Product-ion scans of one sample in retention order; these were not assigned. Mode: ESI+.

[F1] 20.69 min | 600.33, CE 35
large (50-100%)	503.31
medium (15-50%)	504.34

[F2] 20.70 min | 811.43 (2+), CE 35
large (50-100%)	680.10, 736.65
medium (15-50%)	666.10, 737.69, 788.13, 1164.58
small (0-15%)	308.23, 667.17, 680.94, 681.56, 722.62, 727.82, 728.69, 789.00, 793.64, 994.59, 1065.62, 1066.50, 1165.57, 1166.62, 1221.65, 1222.69

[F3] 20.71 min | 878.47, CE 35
large (50-100%)	732.49
medium (15-50%)	424.37, 733.45
small (0-15%)	406.44, 425.37, 586.51, 734.42, 829.24, 838.75

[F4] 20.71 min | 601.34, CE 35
large (50-100%)	503.34
medium (15-50%)	504.32
small (0-15%)	505.29

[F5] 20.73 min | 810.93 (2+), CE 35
large (50-100%)	680.11, 736.63
medium (15-50%)	737.63, 788.16, 1164.62
small (0-15%)	665.86, 666.64, 681.05, 722.63, 723.55, 727.69, 728.49, 788.95, 793.32, 794.08, 994.50, 1065.53, 1066.58, 1165.56, 1166.67, 1221.65, 1222.65

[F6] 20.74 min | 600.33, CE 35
large (50-100%)	503.31
medium (15-50%)	504.29

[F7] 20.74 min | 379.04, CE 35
large (50-100%)	309.96
medium (15-50%)	312.00
small (0-15%)	311.04

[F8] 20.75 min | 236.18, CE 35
large (50-100%)	86.12
small (0-15%)	87.15

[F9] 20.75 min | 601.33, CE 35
large (50-100%)	503.36
medium (15-50%)	504.36
small (0-15%)	505.42

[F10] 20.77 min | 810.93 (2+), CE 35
large (50-100%)	680.13, 736.61
medium (15-50%)	666.12, 722.71, 737.59, 788.08, 1164.57
small (0-15%)	667.12, 681.05, 727.71, 728.68, 789.03, 792.89, 793.62, 994.51, 995.49, 1065.58, 1066.66, 1165.54, 1166.61, 1221.60, 1222.66

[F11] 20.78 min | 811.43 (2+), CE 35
large (50-100%)	680.14, 736.64
medium (15-50%)	666.17, 737.61, 788.05
small (0-15%)	308.35, 666.97, 671.59, 681.13, 722.57, 723.72, 727.70, 788.97, 793.30, 794.36, 994.67, 1065.61, 1066.59, 1164.54, 1165.52, 1166.59, 1221.62

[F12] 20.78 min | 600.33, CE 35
large (50-100%)	503.32
medium (15-50%)	504.40
small (0-15%)	582.45

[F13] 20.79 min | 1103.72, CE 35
large (50-100%)	665.33
medium (15-50%)	647.34, 666.38, 1043.45, 1044.51, 1083.59, 1084.69
small (0-15%)	339.27, 485.50, 486.36, 487.34, 607.35, 632.46, 648.36, 667.51, 745.36, 834.29, 835.41, 891.55, 892.34, 893.40, 1045.52

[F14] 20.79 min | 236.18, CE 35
large (50-100%)	86.09
small (0-15%)	87.15

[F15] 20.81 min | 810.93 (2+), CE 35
large (50-100%)	680.08, 736.62
medium (15-50%)	666.22, 737.59, 1164.63
small (0-15%)	308.27, 439.25, 680.95, 722.38, 723.16, 727.75, 787.84, 788.64, 793.19, 794.11, 994.49, 1065.56, 1066.61, 1165.68, 1166.71, 1221.61, 1222.64

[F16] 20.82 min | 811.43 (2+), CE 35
large (50-100%)	680.08, 736.40, 737.10
medium (15-50%)	665.83, 666.55, 680.93, 722.74, 788.59, 1164.58, 1165.59, 1221.72
small (0-15%)	308.37, 723.59, 727.86, 738.32, 787.91, 793.73, 994.62, 1065.56, 1066.60, 1166.67, 1222.72

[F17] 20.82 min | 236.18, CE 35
large (50-100%)	86.09
small (0-15%)	87.05

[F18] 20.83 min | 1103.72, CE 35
large (50-100%)	665.35
medium (15-50%)	666.35, 1043.43, 1044.49, 1083.68, 1084.74
small (0-15%)	339.31, 485.34, 486.40, 487.40, 536.48, 607.30, 632.37, 647.40, 648.36, 667.43, 745.44, 834.61, 859.48, 892.42, 893.49, 1045.39

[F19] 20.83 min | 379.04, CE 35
large (50-100%)	310.00
medium (15-50%)	311.99
small (0-15%)	311.05

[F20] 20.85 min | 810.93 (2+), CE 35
large (50-100%)	680.08, 736.36, 737.08
medium (15-50%)	666.08, 681.05, 722.70, 1164.58, 1165.57, 1221.63
small (0-15%)	308.19, 667.08, 727.80, 738.00, 787.91, 788.61, 793.21, 794.02, 994.48, 1065.55, 1066.51, 1166.65, 1222.64

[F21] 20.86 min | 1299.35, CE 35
large (50-100%)	683.13
medium (15-50%)	684.16, 845.07, 1137.03
small (0-15%)	431.32, 463.21, 623.22, 637.27, 655.19, 817.25, 846.17, 1109.24, 1138.12, 1271.15, 1272.29

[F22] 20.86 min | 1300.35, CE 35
large (50-100%)	683.14
medium (15-50%)	655.25, 684.14, 845.05, 1137.11
small (0-15%)	387.20, 404.18, 431.35, 459.27, 463.23, 637.33, 685.10, 817.21, 846.05, 975.23, 1109.16, 1110.13, 1138.10, 1139.32, 1271.12, 1272.08

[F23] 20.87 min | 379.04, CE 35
large (50-100%)	309.99
medium (15-50%)	312.00
small (0-15%)	311.01

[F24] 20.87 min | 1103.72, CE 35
large (50-100%)	665.34
medium (15-50%)	607.45, 647.33, 666.41, 1043.53, 1044.54, 1083.67
small (0-15%)	485.51, 486.38, 487.27, 608.37, 632.27, 648.37, 667.34, 834.41, 859.45, 891.64, 892.49, 893.43, 989.53, 1084.64, 1085.67

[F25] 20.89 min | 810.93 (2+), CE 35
large (50-100%)	736.63
medium (15-50%)	666.08, 679.88, 680.68, 722.68, 737.60, 788.15, 1164.58
small (0-15%)	308.30, 667.05, 723.77, 728.02, 788.94, 792.88, 793.67, 994.62, 1065.52, 1066.59, 1165.67, 1166.66, 1221.69, 1222.69

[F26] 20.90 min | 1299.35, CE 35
large (50-100%)	683.13
medium (15-50%)	655.18, 845.01, 1137.07, 1271.12
small (0-15%)	387.14, 403.08, 431.16, 449.21, 459.30, 609.14, 637.18, 656.26, 665.13, 684.22, 817.15, 827.09, 846.17, 975.02, 1109.10, 1138.15, 1271.99

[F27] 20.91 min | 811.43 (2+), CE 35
large (50-100%)	680.12, 736.58
medium (15-50%)	737.52, 1164.60
small (0-15%)	665.77, 666.49, 681.01, 713.70, 722.42, 723.09, 727.71, 788.24, 789.03, 792.73, 793.64, 794.77, 1065.57, 1066.56, 1165.59, 1166.68, 1221.61, 1222.66

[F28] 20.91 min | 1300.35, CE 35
large (50-100%)	683.12
medium (15-50%)	655.12, 684.12, 845.00, 1137.04, 1138.05, 1271.17
small (0-15%)	431.19, 609.24, 623.20, 637.14, 656.24, 665.14, 685.08, 817.23, 845.97, 975.06, 1093.54, 1109.28, 1138.91, 1255.16, 1272.22

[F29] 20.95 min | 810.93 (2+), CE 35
large (50-100%)	736.66
medium (15-50%)	666.16, 679.83, 680.65, 737.70, 788.20, 1164.65
small (0-15%)	456.39, 667.06, 722.45, 723.30, 727.75, 789.14, 793.63, 794.48, 994.50, 1065.58, 1066.60, 1165.68, 1166.67, 1221.65, 1222.66

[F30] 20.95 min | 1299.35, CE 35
large (50-100%)	683.11
medium (15-50%)	655.19, 684.14, 845.11, 1137.06, 1271.14
small (0-15%)	387.05, 403.12, 431.06, 459.29, 623.40, 637.19, 656.23, 665.16, 817.23, 846.20, 974.94, 1109.31, 1138.14, 1255.15, 1272.19

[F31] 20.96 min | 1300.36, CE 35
large (50-100%)	683.13
medium (15-50%)	655.16, 684.22, 845.08, 1137.06, 1138.11, 1271.11
small (0-15%)	431.28, 463.23, 609.18, 637.16, 656.10, 685.19, 817.15, 818.20, 846.06, 974.95, 1109.15, 1255.53, 1256.32, 1272.07, 1273.16

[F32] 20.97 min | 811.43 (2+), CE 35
large (50-100%)	680.12, 736.38, 737.11
medium (15-50%)	666.20, 722.71, 788.68, 1164.61
small (0-15%)	667.08, 680.99, 681.62, 727.73, 728.51, 738.06, 787.96, 793.74, 994.66, 1065.59, 1066.62, 1165.61, 1166.61, 1221.63, 1222.61

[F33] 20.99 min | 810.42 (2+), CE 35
large (50-100%)	680.07, 736.38, 737.05
medium (15-50%)	666.23, 681.11, 722.76, 788.13, 1164.59
small (0-15%)	308.15, 667.53, 723.53, 727.77, 728.48, 738.03, 789.14, 793.55, 994.52, 1065.57, 1066.60, 1165.59, 1221.67, 1222.68

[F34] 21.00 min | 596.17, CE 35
large (50-100%)	287.10
medium (15-50%)	448.99
small (0-15%)	288.14, 450.11

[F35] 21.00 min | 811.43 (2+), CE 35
large (50-100%)	736.62
medium (15-50%)	666.07, 679.85, 680.59, 722.74, 737.59, 788.27, 1164.61
small (0-15%)	308.28, 681.57, 723.64, 727.77, 789.07, 793.21, 794.01, 994.47, 1065.54, 1066.64, 1165.61, 1166.61, 1221.68, 1222.83

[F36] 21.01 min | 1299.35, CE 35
large (50-100%)	683.15
medium (15-50%)	655.30, 684.23, 817.27, 1137.08, 1137.96, 1271.27
small (0-15%)	387.20, 431.14, 449.04, 463.04, 623.38, 637.11, 639.44, 818.31, 844.95, 1092.88, 1093.63, 1109.15, 1255.19, 1256.21, 1272.34

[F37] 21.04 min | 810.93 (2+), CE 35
large (50-100%)	680.13, 736.39, 737.16
medium (15-50%)	665.85, 666.56, 681.08, 722.65, 788.20, 1164.65, 1165.59
small (0-15%)	727.77, 780.32, 789.04, 793.09, 793.85, 994.51, 995.55, 1065.56, 1066.56, 1166.59, 1221.64, 1222.63

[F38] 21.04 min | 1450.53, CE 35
large (50-100%)	1374.41
medium (15-50%)	1375.49, 1406.44, 1407.45
small (0-15%)	1372.41, 1373.67, 1404.35, 1405.83

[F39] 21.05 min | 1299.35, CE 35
large (50-100%)	655.20, 683.17, 1271.10
medium (15-50%)	684.36, 817.15, 844.99, 1109.30, 1137.13, 1272.13
small (0-15%)	463.28, 609.16, 623.20, 639.09, 656.39, 798.88, 801.09, 802.21, 818.18, 1093.13, 1138.14, 1255.13, 1256.31

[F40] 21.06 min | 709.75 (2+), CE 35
large (50-100%)	614.82, 695.91
medium (15-50%)	615.73, 694.84
small (0-15%)	293.22, 387.74, 388.55, 401.43, 468.81, 538.81, 606.74, 613.86, 628.32, 629.06, 629.72, 686.37, 687.73, 690.24, 696.84, 803.40, 817.58, 857.12

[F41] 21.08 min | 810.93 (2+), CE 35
large (50-100%)	736.67
medium (15-50%)	666.12, 679.86, 680.58, 1164.53
small (0-15%)	667.06, 681.51, 722.41, 723.03, 727.78, 737.63, 788.17, 788.93, 792.82, 793.71, 994.58, 1065.58, 1066.60, 1165.65, 1166.76, 1221.71, 1222.80

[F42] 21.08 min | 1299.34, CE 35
large (50-100%)	655.15, 683.22, 1137.11, 1271.18
medium (15-50%)	816.95, 844.92, 1093.08, 1108.96, 1272.11
small (0-15%)	413.07, 430.96, 449.11, 606.01, 623.26, 639.13, 656.26, 684.19, 845.83, 1110.17, 1138.11, 1255.02, 1256.06

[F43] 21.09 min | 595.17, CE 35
large (50-100%)	287.16
medium (15-50%)	448.97
small (0-15%)	288.22, 434.13, 576.56, 577.76

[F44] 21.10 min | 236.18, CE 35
large (50-100%)	86.09
small (0-15%)	87.07

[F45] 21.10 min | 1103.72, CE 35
large (50-100%)	665.31
medium (15-50%)	647.37, 666.39, 1043.52, 1044.60, 1083.67
small (0-15%)	485.46, 486.40, 504.23, 536.46, 607.24, 632.46, 648.48, 667.38, 745.29, 834.38, 891.48, 892.39, 893.26, 1045.54, 1084.68, 1085.62

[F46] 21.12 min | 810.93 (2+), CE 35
large (50-100%)	680.09, 736.64
medium (15-50%)	737.65, 788.14, 1164.56
small (0-15%)	538.41, 665.79, 666.62, 681.09, 722.65, 723.44, 727.74, 789.11, 793.00, 793.75, 994.53, 1065.53, 1066.51, 1165.60, 1166.66, 1221.68, 1222.70

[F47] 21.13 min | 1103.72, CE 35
large (50-100%)	665.40
medium (15-50%)	647.37, 666.39, 892.53, 1043.50, 1044.42, 1083.64
small (0-15%)	339.16, 485.33, 486.47, 514.31, 607.28, 632.41, 648.37, 649.39, 667.53, 859.64, 891.68, 893.55, 1045.43, 1084.72, 1085.86

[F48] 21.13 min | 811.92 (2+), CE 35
large (50-100%)	736.67
medium (15-50%)	679.93, 680.64, 737.50, 788.23, 1164.70
small (0-15%)	666.18, 667.13, 681.51, 722.65, 723.42, 727.81, 738.17, 789.15, 793.59, 994.56, 1065.54, 1066.75, 1165.63, 1166.70, 1221.59, 1222.71

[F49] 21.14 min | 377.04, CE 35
large (50-100%)	308.02, 310.05
medium (15-50%)	309.19

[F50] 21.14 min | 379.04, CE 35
large (50-100%)	309.98
medium (15-50%)	312.05
small (0-15%)	311.10

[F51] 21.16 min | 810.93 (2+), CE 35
large (50-100%)	736.67
medium (15-50%)	679.79, 680.55, 1164.69
small (0-15%)	308.28, 665.85, 666.59, 681.67, 722.55, 728.00, 737.47, 738.13, 788.00, 788.75, 792.81, 793.72, 994.49, 1065.57, 1066.68, 1165.76, 1221.67, 1222.70

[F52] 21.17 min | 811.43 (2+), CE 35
large (50-100%)	680.07, 736.36, 737.13
medium (15-50%)	666.19, 681.00, 722.68, 788.12, 793.57, 1164.68, 1165.57
small (0-15%)	308.10, 723.51, 727.88, 737.98, 789.17, 994.52, 1065.68, 1066.61, 1136.60, 1166.60, 1221.69, 1222.64

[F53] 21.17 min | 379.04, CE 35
large (50-100%)	310.01
medium (15-50%)	311.11, 312.08

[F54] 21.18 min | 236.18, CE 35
large (50-100%)	86.09
small (0-15%)	87.07

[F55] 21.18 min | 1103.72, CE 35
large (50-100%)	665.33
medium (15-50%)	647.35, 666.31, 1043.47, 1044.52, 1083.61
small (0-15%)	485.29, 486.40, 504.33, 607.45, 632.38, 648.30, 649.30, 667.46, 746.49, 834.42, 892.39, 893.55, 988.60, 1045.54, 1084.65, 1085.52

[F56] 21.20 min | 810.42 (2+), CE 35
large (50-100%)	680.13, 736.64
medium (15-50%)	737.53, 1164.58
small (0-15%)	308.16, 666.08, 681.07, 722.43, 723.04, 727.68, 728.47, 787.95, 788.58, 792.86, 793.62, 994.63, 1065.57, 1066.66, 1165.54, 1166.70, 1221.62, 1222.62

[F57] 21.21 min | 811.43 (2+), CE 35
large (50-100%)	680.08, 736.66
medium (15-50%)	737.63, 788.18, 1164.65
small (0-15%)	308.29, 665.84, 666.60, 671.92, 681.08, 722.75, 728.10, 788.93, 793.36, 794.32, 994.55, 1065.54, 1066.57, 1165.56, 1166.61, 1221.62, 1222.64

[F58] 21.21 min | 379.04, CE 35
large (50-100%)	309.98
medium (15-50%)	311.11, 312.01

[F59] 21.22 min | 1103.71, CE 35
large (50-100%)	665.27
medium (15-50%)	647.35, 666.37, 1043.41, 1044.46, 1083.72
small (0-15%)	485.28, 486.37, 514.37, 536.28, 598.45, 607.32, 608.24, 632.35, 648.43, 667.48, 859.57, 891.61, 892.48, 893.38, 1045.48, 1084.68

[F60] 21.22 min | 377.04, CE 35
large (50-100%)	308.02, 310.03
medium (15-50%)	309.23

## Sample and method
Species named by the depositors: Solanum melongena
MS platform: LTQ-FT (Thermo Fisher Scientific)
This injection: cultivar: Senryounigou; tissue: fruit; organism: Solanum melongena
Study: Comparison of metabolites among eggplant fruit tissues
